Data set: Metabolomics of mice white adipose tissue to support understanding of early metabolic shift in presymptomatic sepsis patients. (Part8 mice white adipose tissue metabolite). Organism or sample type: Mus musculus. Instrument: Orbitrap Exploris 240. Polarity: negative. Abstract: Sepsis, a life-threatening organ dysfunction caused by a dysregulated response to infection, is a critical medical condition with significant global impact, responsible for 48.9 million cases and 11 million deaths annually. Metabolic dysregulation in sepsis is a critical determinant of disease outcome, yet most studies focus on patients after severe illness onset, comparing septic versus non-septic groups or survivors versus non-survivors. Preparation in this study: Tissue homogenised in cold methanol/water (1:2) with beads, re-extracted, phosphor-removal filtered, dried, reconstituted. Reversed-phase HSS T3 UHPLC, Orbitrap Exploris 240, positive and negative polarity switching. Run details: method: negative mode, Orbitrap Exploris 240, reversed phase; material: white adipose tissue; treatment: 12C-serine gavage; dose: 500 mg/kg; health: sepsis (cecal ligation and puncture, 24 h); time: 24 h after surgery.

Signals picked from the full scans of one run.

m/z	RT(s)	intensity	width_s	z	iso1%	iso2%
347.832	3	1.0e5	7	-	-	-
351.827	3	6.2e4	7	-	-	-
219.952	4	6.8e4	13	-	-	-
252.916	5	6.5e4	15	-	-	-
159.897	5	5.8e4	4	-	-	-
342.833	5	3.1e4	8	-	-	-
123.902	6	1.4e5	25	-	-	-
133.907	6	1.2e5	6	-	-	-
150.983	6	1.2e5	18	-	-	-
227.901	6	2.9e4	11	-	-	-
511.829	7	2.7e4	11	-	-	-
131.952	7	5.0e4	13	-	-	-
165.933	8	3.0e4	11	-	-	-
496.790	9	6.1e4	10	1	28	-
232.931	9	7.5e4	41	-	-	-
334.880	9	5.8e4	15	-	-	-
188.942	9	5.3e4	23	-	-	-
209.927	9	4.3e4	11	-	-	-
539.788	9	2.9e4	11	-	-	-
175.942	9	2.8e4	16	-	-	-
144.943	10	1.4e5	20	-	-	-
143.935	10	1.4e5	61	-	-	-
554.720	10	9.7e4	10	1	21	-
362.875	10	8.9e4	57	-	-	-
334.864	10	8.6e4	14	-	-	-
184.957	10	8.4e4	14	-	-	-
611.718	10	7.6e4	9	-	-	-
262.858	10	6.8e4	13	-	-	-
298.835	10	6.7e4	16	-	-	-
335.862	10	6.4e4	16	-	-	-
322.879	10	5.2e4	7	-	-	-
316.870	10	5.1e4	9	-	-	-
280.869	10	4.9e4	12	-	-	-
509.797	10	4.5e4	8	-	-	-
339.838	10	4.1e4	23	-	-	-
108.936	10	3.8e4	17	-	-	-
123.911	10	3.6e4	20	-	-	-
558.717	10	3.3e4	8	-	-	-
312.851	10	2.7e4	8	-	-	-
178.904	10	2.7e4	12	-	-	-
100.905	11	1.3e5	12	-	-	-
328.827	11	7.2e4	14	-	-	-
498.785	11	6.7e4	54	-	-	-
654.720	11	5.4e4	9	-	-	-
147.939	11	4.9e4	13	-	-	-
292.869	11	3.5e4	14	-	-	-
447.815	11	3.3e4	22	-	-	-
673.706	11	3.0e4	12	-	-	-
102.934	12	1.0e5	60	-	-	-
182.897	12	1.4e5	23	-	-	-
482.790	12	1.0e5	14	-	-	-
416.797	12	8.8e4	45	-	-	-
330.887	12	8.0e4	15	-	-	-
349.868	12	7.9e4	10	-	-	-
121.913	12	6.9e4	16	-	-	-
346.865	12	6.2e4	51	-	-	-
147.942	12	4.7e4	16	-	-	-
172.937	12	4.7e4	40	-	-	-
142.897	12	4.5e4	17	-	-	-
599.717	12	4.1e4	17	-	-	-
414.802	12	2.9e4	36	-	-	-
327.831	12	2.7e4	15	-	-	-
148.919	13	6.2e4	61	-	-	-
104.929	13	4.9e4	29	-	-	-
237.930	13	3.9e4	61	-	-	-
342.871	14	4.8e4	34	-	-	-
484.789	14	4.8e4	18	-	-	-
556.719	14	4.1e4	18	-	-	-
297.827	14	4.1e4	14	-	-	-
562.728	14	4.0e4	18	-	-	-
476.818	14	3.9e4	13	-	-	-
343.870	14	3.8e4	14	-	-	-
257.768	14	3.4e4	11	-	-	-
138.860	14	1.1e5	17	-	-	-
197.940	14	1.1e5	47	-	-	-
453.786	14	9.1e4	26	1	16	-
210.885	14	6.4e4	25	-	-	-
92.920	14	5.8e4	18	-	-	-
408.789	14	5.7e4	12	-	-	-
270.866	14	5.6e4	22	-	-	-
153.900	14	5.5e4	21	-	-	-
252.830	14	5.3e4	12	-	-	-
212.882	14	4.3e4	45	-	-	-
253.773	14	4.0e4	14	-	-	-
566.721	14	3.9e4	9	1	44	-
198.803	14	3.8e4	11	-	-	-
406.768	14	3.5e4	12	-	-	-
320.859	14	3.4e4	13	-	-	-
340.836	14	3.4e4	21	-	-	-
318.867	14	3.0e4	14	-	-	-
361.857	14	2.8e4	20	-	-	-
325.833	14	2.7e4	21	-	-	-
178.815	14	2.7e4	24	-	-	-
172.868	15	1.1e5	58	-	-	-
236.759	15	7.1e4	13	-	-	-
100.904	15	6.3e4	15	-	-	-
344.829	15	3.8e4	19	-	-	-
149.887	15	2.8e4	19	-	-	-
159.869	16	1.4e5	25	-	-	-
160.842	16	1.4e5	59	-	-	-
